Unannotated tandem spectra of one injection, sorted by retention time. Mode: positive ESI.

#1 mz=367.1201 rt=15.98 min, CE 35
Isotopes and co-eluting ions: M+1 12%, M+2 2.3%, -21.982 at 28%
[205.001, 100]

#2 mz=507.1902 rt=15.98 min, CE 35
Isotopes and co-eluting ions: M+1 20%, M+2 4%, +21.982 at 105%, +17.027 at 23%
[147.038, 8; 182.926, 100; 204.999, 3; 270.335, 10; 276.881, 6; 302.148, 7; 317.368, 4; 325.005, 24; 344.865, 80; 360.291, 15; 367.198, 32; 389.132, 5; 401.198, 3; 403.787, 7; 409.257, 8; 458.377, 10; 461.266, 5; 468.851, 10; 471.287, 4; 487.428, 3; 489.329, 11; 490.477, 7; 493.720, 20; 497.535, 8; 498.218, 9]

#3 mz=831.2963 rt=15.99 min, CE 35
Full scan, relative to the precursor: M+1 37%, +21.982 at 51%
[468.926, 88; 487.203, 50; 557.375, 85; 733.394, 15; 813.235, 100]

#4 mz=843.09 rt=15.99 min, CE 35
[497.000, 8; 498.015, 26; 499.260, 100; 572.866, 19; 620.547, 20; 667.222, 33; 671.487, 92; 734.709, 47; 744.563, 32; 778.214, 48; 825.541, 28]

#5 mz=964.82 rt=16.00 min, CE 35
[564.137, 7; 610.249, 13; 620.078, 100; 652.225, 16; 781.466, 25; 810.405, 9; 899.424, 10; 955.977, 2]

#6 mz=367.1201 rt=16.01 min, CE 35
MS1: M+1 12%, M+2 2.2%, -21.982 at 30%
[205.096, 100]

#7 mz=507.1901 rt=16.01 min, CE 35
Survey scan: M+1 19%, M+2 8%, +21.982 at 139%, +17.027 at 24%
[151.951, 5; 162.980, 2; 166.957, 5; 182.981, 100; 325.051, 6; 344.717, 71; 345.326, 28; 356.034, 7; 367.337, 42; 373.190, 2; 401.678, 6; 402.310, 8; 409.822, 8; 411.505, 2; 417.174, 4; 419.728, 4; 437.784, 4; 453.271, 4; 458.736, 3; 461.372, 3; 463.350, 14; 469.417, 5; 471.477, 10; 472.095, 4; 489.228, 10; 498.247, 7]

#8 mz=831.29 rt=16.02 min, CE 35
[367.053, 16; 487.190, 100; 600.478, 5; 653.829, 20; 795.382, 20; 814.142, 28]

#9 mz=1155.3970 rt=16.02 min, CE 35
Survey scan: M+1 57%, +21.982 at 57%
[450.172, 66; 870.396, 18; 929.430, 39; 1120.296, 100]

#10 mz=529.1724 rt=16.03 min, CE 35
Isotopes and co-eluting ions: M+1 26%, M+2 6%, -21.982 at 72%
[205.065, 6; 347.150, 33; 348.207, 9; 367.171, 100; 368.144, 19; 369.140, 3]

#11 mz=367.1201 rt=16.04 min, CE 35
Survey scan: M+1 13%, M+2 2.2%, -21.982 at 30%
[205.001, 100]

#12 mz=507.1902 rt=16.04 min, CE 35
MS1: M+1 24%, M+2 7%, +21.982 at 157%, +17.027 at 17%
[182.957, 54; 275.148, 6; 325.178, 26; 329.022, 12; 337.754, 34; 345.085, 42; 346.264, 6; 367.223, 100; 389.181, 31; 395.254, 30; 446.987, 93; 457.976, 48; 475.696, 51; 489.213, 10]

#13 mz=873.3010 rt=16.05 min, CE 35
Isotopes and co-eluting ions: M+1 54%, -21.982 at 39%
[529.468, 57; 539.856, 41; 753.388, 100; 837.252, 22]

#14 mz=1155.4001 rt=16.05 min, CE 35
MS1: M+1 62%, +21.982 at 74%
[355.040, 100; 666.665, 44; 1052.026, 59; 1137.790, 55]

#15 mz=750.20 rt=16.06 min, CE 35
[260.860, 31; 692.820, 36; 714.441, 42; 740.940, 100]

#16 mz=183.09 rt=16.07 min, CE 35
[128.972, 10; 141.836, 3; 146.848, 48; 164.952, 100]

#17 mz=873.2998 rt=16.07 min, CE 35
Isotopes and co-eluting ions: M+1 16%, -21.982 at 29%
[252.902, 45; 367.354, 34; 512.094, 9; 529.101, 100; 636.281, 40; 640.820, 56; 691.052, 10; 726.476, 23; 727.138, 6; 798.281, 44]

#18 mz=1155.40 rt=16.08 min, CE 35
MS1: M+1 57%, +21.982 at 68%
[441.693, 39; 456.846, 81; 846.132, 90; 933.834, 72; 1114.860, 100]

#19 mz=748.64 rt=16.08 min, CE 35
[335.109, 24; 402.781, 5; 404.259, 5; 586.376, 21; 633.199, 32; 658.289, 22; 691.394, 100; 702.396, 52; 713.330, 11]

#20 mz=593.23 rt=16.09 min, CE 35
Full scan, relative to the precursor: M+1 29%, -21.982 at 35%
[201.114, 3; 243.212, 6; 249.084, 88; 354.998, 4; 367.185, 100; 386.962, 6; 405.234, 5; 411.182, 5; 419.031, 5; 445.714, 13; 494.890, 12; 503.234, 3; 536.293, 4; 536.917, 8; 550.672, 5; 555.292, 4; 557.328, 18; 573.147, 14; 576.955, 2]

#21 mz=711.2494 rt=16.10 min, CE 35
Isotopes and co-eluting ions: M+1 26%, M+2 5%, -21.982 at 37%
[367.275, 100; 620.735, 3; 693.482, 5]

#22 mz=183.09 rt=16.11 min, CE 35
[128.929, 7; 141.884, 2; 146.833, 48; 164.907, 100]

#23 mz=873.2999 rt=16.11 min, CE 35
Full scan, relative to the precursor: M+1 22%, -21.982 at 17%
[456.915, 45; 529.341, 100; 661.212, 52; 671.906, 31]

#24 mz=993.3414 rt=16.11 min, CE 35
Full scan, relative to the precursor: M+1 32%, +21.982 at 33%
[740.614, 100; 825.206, 42]

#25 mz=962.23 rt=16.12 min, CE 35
[521.256, 45; 618.079, 36; 642.427, 100; 811.984, 46]

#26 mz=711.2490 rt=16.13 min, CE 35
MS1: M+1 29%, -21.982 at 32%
[367.278, 100; 525.262, 2; 556.277, 8; 693.626, 5; 698.450, 6]

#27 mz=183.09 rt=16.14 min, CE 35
[110.873, 2; 128.930, 12; 141.987, 4; 146.905, 52; 164.922, 100]

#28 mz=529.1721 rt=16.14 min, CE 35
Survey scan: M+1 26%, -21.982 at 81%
[205.027, 6; 347.181, 24; 348.156, 3; 367.241, 100; 368.206, 7]

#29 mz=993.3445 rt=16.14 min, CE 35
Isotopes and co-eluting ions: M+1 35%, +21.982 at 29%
[571.536, 39; 875.659, 100]

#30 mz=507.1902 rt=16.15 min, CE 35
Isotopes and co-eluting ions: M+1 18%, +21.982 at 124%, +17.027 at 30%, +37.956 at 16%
[152.108, 50; 164.088, 16; 183.038, 34; 184.030, 59; 252.831, 24; 255.027, 30; 325.941, 27; 345.393, 64; 346.180, 100; 347.035, 52; 368.213, 55; 379.212, 39; 383.193, 13; 387.936, 10; 390.304, 63; 391.388, 8; 410.044, 66; 410.654, 6; 422.205, 32; 427.379, 40; 458.473, 17; 470.142, 55; 472.181, 66; 473.386, 47; 489.753, 99; 498.768, 84]

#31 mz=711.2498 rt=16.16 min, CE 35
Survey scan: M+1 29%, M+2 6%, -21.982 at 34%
[367.276, 100; 518.944, 4; 538.663, 2; 692.943, 5]

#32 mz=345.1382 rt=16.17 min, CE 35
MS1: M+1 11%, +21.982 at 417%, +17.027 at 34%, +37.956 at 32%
[147.009, 6; 162.864, 13; 165.019, 5; 183.031, 100; 271.177, 2; 291.333, 2; 307.221, 6; 309.108, 3; 327.021, 10]

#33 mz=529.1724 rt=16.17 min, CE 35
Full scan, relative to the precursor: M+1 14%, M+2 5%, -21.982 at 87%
[204.921, 5; 347.166, 41; 367.154, 100; 368.190, 12; 446.283, 6; 522.620, 12]

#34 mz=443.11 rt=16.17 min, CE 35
[146.869, 4; 183.084, 43; 183.886, 3; 242.822, 16; 246.219, 4; 254.018, 2; 266.896, 6; 278.890, 4; 281.149, 7; 286.938, 3; 315.274, 4; 317.146, 4; 330.233, 6; 334.901, 4; 336.929, 10; 337.851, 9; 342.197, 5; 343.863, 23; 344.765, 77; 345.372, 11; 353.096, 8; 362.098, 23; 367.219, 100; 368.229, 4; 369.326, 11; 378.888, 3; 383.020, 30; 385.178, 20; 397.121, 38; 405.217, 5; 407.164, 4; 424.281, 4; 425.290, 8]

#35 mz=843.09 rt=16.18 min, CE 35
[334.797, 8; 498.369, 17; 499.185, 16; 654.843, 23; 691.362, 13; 698.809, 38; 745.113, 15; 805.469, 16; 807.017, 100; 826.386, 31; 827.791, 20]

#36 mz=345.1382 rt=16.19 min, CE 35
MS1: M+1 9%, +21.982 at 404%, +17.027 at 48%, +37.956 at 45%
[129.041, 3; 162.945, 2; 164.954, 2; 182.981, 100; 298.994, 6; 326.840, 22; 335.779, 3]

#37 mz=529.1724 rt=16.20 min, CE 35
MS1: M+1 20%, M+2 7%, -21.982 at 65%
[204.967, 5; 347.135, 27; 348.200, 3; 367.162, 100; 368.245, 7]

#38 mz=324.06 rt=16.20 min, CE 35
[111.978, 4; 268.181, 100]

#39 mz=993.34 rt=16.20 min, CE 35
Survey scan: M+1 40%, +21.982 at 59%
[529.129, 100; 743.149, 29]

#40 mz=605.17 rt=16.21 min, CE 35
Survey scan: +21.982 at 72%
[183.014, 59; 242.855, 53; 261.032, 96; 345.264, 21; 362.356, 13; 405.037, 8; 433.076, 12; 442.003, 79; 443.089, 100; 469.010, 8; 472.900, 6; 506.207, 25; 506.958, 13; 524.083, 98; 529.254, 30; 531.698, 55; 545.425, 17; 559.251, 32; 566.294, 53; 567.281, 23; 568.420, 20; 586.192, 23; 586.954, 25; 596.655, 37]

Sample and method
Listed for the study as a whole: food metagenome, blank sample
MS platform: LTQ-FT (Thermo Fisher Scientific)
Sample: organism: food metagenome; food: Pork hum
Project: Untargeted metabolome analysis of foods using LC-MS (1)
